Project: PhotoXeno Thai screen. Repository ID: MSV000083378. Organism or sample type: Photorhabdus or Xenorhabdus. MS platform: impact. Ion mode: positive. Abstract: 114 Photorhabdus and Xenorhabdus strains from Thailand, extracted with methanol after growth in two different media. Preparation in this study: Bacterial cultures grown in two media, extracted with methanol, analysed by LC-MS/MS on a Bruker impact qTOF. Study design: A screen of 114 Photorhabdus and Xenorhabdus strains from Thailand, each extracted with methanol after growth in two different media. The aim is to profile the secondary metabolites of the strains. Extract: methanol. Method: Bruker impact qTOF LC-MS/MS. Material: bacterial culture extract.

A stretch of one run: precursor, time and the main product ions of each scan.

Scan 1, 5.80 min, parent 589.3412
m/z | 111.042 | 129.066 | 129.101 | 133.085 | 137.061 | 145.144 | 155.069 | 157.064 | 158.069 | 177.113 | 215.106 | 232.132 | 233.117 | 250.140 | 399.262 | 530.312 | 531.314 | 569.216
int | 22 | 27 | 22 | 89 | 19 | 18 | 20 | 100 | 39 | 24 | 21 | 25 | 23 | 21 | 39 | 22 | 16 | 16

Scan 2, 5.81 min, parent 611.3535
m/z | 95.048 | 111.042 | 113.059 | 131.070 | 133.085 | 134.089 | 137.059 | 151.094 | 155.070 | 175.096 | 177.112 | 221.138 | 239.149 | 283.178 | 287.151 | 327.203
int | 6 | 13 | 8 | 11 | 100 | 8 | 6 | 4 | 10 | 4 | 29 | 4 | 4 | 5 | 5 | 4

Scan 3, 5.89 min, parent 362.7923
m/z | 100.111 | 101.114 | 114.091 | 128.106 | 156.101 | 199.181 | 213.194 | 227.177 | 241.192 | 354.277 | 362.794
int | 100 | 7 | 5 | 29 | 21 | 8 | 4 | 8 | 4 | 11 | 10

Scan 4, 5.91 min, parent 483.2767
m/z | 133.085 | 177.113 | 215.107 | 233.118 | 250.144 | 390.156 | 407.181 | 408.184 | 481.263
int | 19 | 8 | 6 | 4 | 5 | 12 | 100 | 18 | 4

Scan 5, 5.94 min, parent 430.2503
m/z | 134.026 | 159.091 | 187.143 | 188.071 | 205.096 | 215.138 | 217.155 | 233.137 | 250.144 | 251.147 | 252.149 | 273.138 | 281.172 | 337.213 | 337.713 | 426.195 | 427.197 | 430.253
int | 2 | 3 | 2 | 5 | 2 | 3 | 2 | 3 | 3 | 5 | 2 | 2 | 2 | 18 | 6 | 9 | 3 | 100

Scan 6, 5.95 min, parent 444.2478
m/z | 150.091 | 188.070 | 305.214 | 305.715 | 326.243 | 329.214 | 368.729 | 398.254 | 398.755 | 399.256 | 421.256 | 422.255 | 422.756 | 423.256 | 423.758 | 438.190 | 444.249
int | 8 | 8 | 23 | 7 | 4 | 8 | 5 | 100 | 46 | 13 | 5 | 80 | 41 | 14 | 4 | 4 | 13

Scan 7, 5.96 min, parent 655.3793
m/z | 131.070 | 133.085 | 134.089 | 155.070 | 175.097 | 177.112 | 195.123 | 199.096 | 221.139 | 239.149 | 265.164 | 283.175 | 327.201 | 371.229 | 375.201 | 407.183 | 422.254 | 425.194
int | 8 | 100 | 7 | 7 | 8 | 40 | 5 | 5 | 11 | 9 | 5 | 10 | 8 | 8 | 7 | 7 | 6 | 6

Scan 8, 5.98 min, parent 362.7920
m/z | 100.111 | 112.085 | 114.065 | 117.069 | 128.106 | 134.026 | 156.101 | 157.066 | 173.042 | 199.180 | 227.176 | 354.275 | 362.795
int | 100 | 4 | 6 | 4 | 17 | 7 | 9 | 5 | 9 | 6 | 12 | 8 | 8

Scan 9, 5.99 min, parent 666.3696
m/z | 131.070 | 133.085 | 134.027 | 157.064 | 158.068 | 177.112 | 278.084 | 287.149 | 331.174 | 407.181 | 408.183 | 409.183 | 411.104 | 437.232 | 525.290 | 569.309 | 662.361 | 666.372
int | 10 | 100 | 13 | 39 | 12 | 44 | 17 | 14 | 13 | 77 | 15 | 10 | 13 | 11 | 19 | 10 | 16 | 10

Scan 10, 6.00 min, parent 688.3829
m/z | 131.069 | 133.085 | 155.070 | 157.065 | 177.112 | 188.103 | 221.138 | 243.121 | 261.131 | 305.157 | 331.176 | 349.184 | 393.210 | 437.235 | 481.260 | 525.290 | 569.312 | 688.385
int | 7 | 100 | 10 | 19 | 33 | 11 | 10 | 8 | 16 | 15 | 12 | 16 | 19 | 23 | 18 | 14 | 13 | 35

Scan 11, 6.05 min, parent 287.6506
m/z | 98.983 | 111.090 | 117.069 | 120.083 | 130.049 | 141.089 | 150.094 | 157.065 | 159.044 | 170.140 | 173.060 | 215.107 | 222.124 | 258.112 | 264.144 | 265.130 | 273.160 | 281.172
int | 34 | 21 | 14 | 70 | 15 | 100 | 35 | 16 | 43 | 30 | 14 | 42 | 20 | 14 | 18 | 12 | 12 | 19

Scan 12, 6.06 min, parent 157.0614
m/z | 95.084 | 100.941 | 102.046 | 103.053 | 106.990 | 115.053 | 116.003 | 116.925 | 116.978 | 120.989 | 126.047 | 127.053 | 128.061 | 129.067 | 143.073 | 144.082 | 155.061
int | 6 | 6 | 11 | 6 | 9 | 10 | 5 | 5 | 5 | 5 | 10 | 16 | 100 | 24 | 5 | 4 | 31

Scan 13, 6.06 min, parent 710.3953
m/z | 133.085 | 177.112 | 221.138 | 243.121 | 305.155 | 349.186 | 390.155 | 393.208 | 408.166 | 425.192 | 437.236 | 481.262 | 525.292 | 568.198 | 569.306 | 586.206 | 640.216 | 710.400
int | 100 | 43 | 14 | 15 | 15 | 14 | 23 | 12 | 15 | 20 | 25 | 22 | 17 | 16 | 13 | 54 | 34 | 39

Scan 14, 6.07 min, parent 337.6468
m/z | 107.048 | 114.054 | 114.092 | 119.086 | 120.083 | 147.080 | 157.065 | 189.134 | 213.161 | 215.107 | 277.162 | 293.129 | 294.129 | 298.180 | 319.674 | 322.105 | 335.177 | 335.206
int | 40 | 42 | 63 | 54 | 48 | 96 | 64 | 62 | 46 | 42 | 100 | 78 | 59 | 42 | 55 | 47 | 76 | 58

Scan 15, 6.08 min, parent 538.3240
m/z | 124.079 | 131.069 | 133.085 | 134.026 | 155.099 | 177.112 | 199.125 | 221.137 | 281.079 | 356.148 | 374.160 | 390.156 | 392.170 | 424.142 | 437.236 | 523.263 | 525.192 | 536.282
int | 16 | 9 | 100 | 9 | 16 | 35 | 12 | 16 | 44 | 8 | 29 | 16 | 19 | 9 | 11 | 10 | 27 | 8

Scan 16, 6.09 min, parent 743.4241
m/z | 95.048 | 113.059 | 131.070 | 133.085 | 134.088 | 155.071 | 175.096 | 177.112 | 195.123 | 221.138 | 239.149 | 243.122 | 283.175 | 327.202 | 331.176 | 419.229 | 740.924 | 741.430
int | 5 | 6 | 8 | 100 | 6 | 5 | 6 | 39 | 4 | 8 | 5 | 5 | 7 | 6 | 5 | 5 | 5 | 5

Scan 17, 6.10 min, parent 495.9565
m/z | 99.043 | 111.044 | 113.059 | 131.070 | 133.085 | 134.089 | 151.096 | 155.098 | 175.097 | 177.112 | 195.123 | 221.137 | 239.149 | 283.175 | 327.202 | 371.227 | 415.255 | 495.960
int | 5 | 5 | 5 | 6 | 100 | 6 | 5 | 6 | 6 | 38 | 8 | 10 | 10 | 8 | 8 | 5 | 6 | 17

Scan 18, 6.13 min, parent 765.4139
m/z | 111.043 | 131.070 | 133.085 | 134.089 | 155.070 | 175.096 | 177.112 | 199.097 | 221.138 | 239.149 | 265.165 | 283.175 | 327.201 | 404.253 | 754.424 | 762.935 | 763.438 | 765.416
int | 3 | 5 | 72 | 5 | 4 | 3 | 26 | 4 | 7 | 3 | 3 | 4 | 5 | 4 | 3 | 4 | 4 | 100

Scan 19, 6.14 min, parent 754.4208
m/z | 131.070 | 133.085 | 134.088 | 175.097 | 177.112 | 221.138 | 305.158 | 318.174 | 335.747 | 349.184 | 393.210 | 404.254 | 437.236 | 439.207 | 481.261 | 525.287 | 613.341 | 754.425
int | 9 | 100 | 10 | 10 | 51 | 11 | 14 | 8 | 8 | 12 | 14 | 16 | 11 | 12 | 14 | 16 | 10 | 11

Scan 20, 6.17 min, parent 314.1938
m/z | 98.058 | 103.053 | 108.043 | 126.054 | 129.068 | 131.049 | 135.090 | 154.049 | 156.080 | 172.060 | 173.063 | 187.007 | 188.071 | 194.096 | 205.018 | 270.149 | 295.108 | 312.135
int | 9 | 20 | 20 | 100 | 11 | 24 | 13 | 20 | 35 | 98 | 9 | 11 | 11 | 9 | 11 | 8 | 50 | 13

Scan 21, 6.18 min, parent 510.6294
m/z | 113.058 | 131.070 | 133.085 | 134.089 | 155.098 | 157.085 | 175.096 | 177.112 | 195.123 | 221.138 | 239.149 | 283.174 | 327.203 | 371.226 | 390.155 | 415.254 | 459.281 | 503.307
int | 5 | 6 | 100 | 7 | 5 | 5 | 5 | 41 | 8 | 10 | 9 | 5 | 8 | 9 | 6 | 7 | 6 | 5

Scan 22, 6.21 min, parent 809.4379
m/z | 131.070 | 133.085 | 134.089 | 137.058 | 155.070 | 175.097 | 177.112 | 221.138 | 265.165 | 393.209 | 419.226 | 481.262 | 525.288 | 798.449 | 798.953 | 806.962 | 807.464 | 809.441
int | 2 | 19 | 1 | 1 | 1 | 1 | 7 | 2 | 1 | 1 | 1 | 1 | 1 | 2 | 1 | 4 | 3 | 100

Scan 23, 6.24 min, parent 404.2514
m/z | 102.067 | 122.080 | 124.080 | 131.049 | 132.101 | 133.085 | 134.027 | 157.063 | 201.053 | 215.107 | 229.085 | 271.133 | 285.076 | 298.042 | 300.201 | 311.212 | 313.229 | 384.745
int | 19 | 27 | 25 | 100 | 37 | 67 | 31 | 19 | 19 | 17 | 29 | 21 | 18 | 15 | 17 | 20 | 25 | 29

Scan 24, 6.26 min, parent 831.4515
m/z | 113.059 | 131.070 | 133.085 | 134.089 | 137.059 | 175.097 | 177.112 | 221.138 | 265.164 | 287.149 | 305.159 | 331.176 | 437.236 | 481.259 | 820.961 | 828.977 | 829.477 | 831.454
int | 2 | 2 | 30 | 2 | 2 | 2 | 13 | 4 | 2 | 2 | 2 | 2 | 2 | 2 | 2 | 5 | 3 | 100

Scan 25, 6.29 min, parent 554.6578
m/z | 113.059 | 131.070 | 133.085 | 134.089 | 155.098 | 175.097 | 177.112 | 195.123 | 221.138 | 239.148 | 265.165 | 283.176 | 327.201 | 371.228 | 415.253 | 459.282 | 503.306 | 554.661
int | 6 | 8 | 100 | 6 | 5 | 7 | 42 | 5 | 10 | 7 | 4 | 7 | 6 | 6 | 6 | 5 | 6 | 12

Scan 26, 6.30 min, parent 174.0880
m/z | 106.064 | 115.053 | 127.054 | 128.061 | 129.068 | 130.071 | 145.064 | 155.060 | 157.065
int | 31 | 15 | 12 | 100 | 43 | 5 | 4 | 23 | 13

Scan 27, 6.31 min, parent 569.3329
m/z | 113.059 | 131.069 | 133.085 | 134.088 | 155.069 | 155.098 | 175.096 | 177.112 | 195.123 | 221.138 | 239.149 | 265.165 | 283.175 | 327.201 | 371.228 | 459.281 | 503.307 | 569.335
int | 6 | 6 | 100 | 9 | 4 | 6 | 5 | 43 | 5 | 12 | 5 | 4 | 9 | 6 | 6 | 6 | 4 | 10

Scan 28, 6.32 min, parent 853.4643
m/z | 113.058 | 131.069 | 133.085 | 134.090 | 137.059 | 175.096 | 177.112 | 178.116 | 221.138 | 239.149 | 265.164 | 283.175 | 327.202 | 375.194 | 419.228 | 441.299 | 851.489 | 853.467
int | 6 | 6 | 100 | 11 | 6 | 6 | 42 | 7 | 9 | 9 | 8 | 7 | 7 | 7 | 6 | 6 | 6 | 91

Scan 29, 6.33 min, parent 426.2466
m/z | 122.026 | 134.027 | 155.085 | 177.065 | 178.050 | 183.080 | 195.077 | 196.061 | 215.107 | 232.133 | 250.145 | 268.226 | 292.157 | 398.254 | 398.757 | 407.181 | 422.756 | 426.249
int | 19 | 17 | 14 | 31 | 100 | 39 | 25 | 13 | 15 | 35 | 48 | 16 | 21 | 16 | 14 | 16 | 16 | 26

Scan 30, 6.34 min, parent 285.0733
m/z | 103.053 | 112.038 | 129.069 | 130.049 | 131.048 | 132.079 | 144.081 | 146.059 | 150.090 | 157.064 | 170.060 | 173.060 | 185.989 | 188.071 | 201.054 | 220.088 | 237.075 | 238.086
int | 9 | 19 | 15 | 100 | 27 | 8 | 8 | 8 | 9 | 31 | 8 | 26 | 9 | 13 | 17 | 7 | 8 | 26
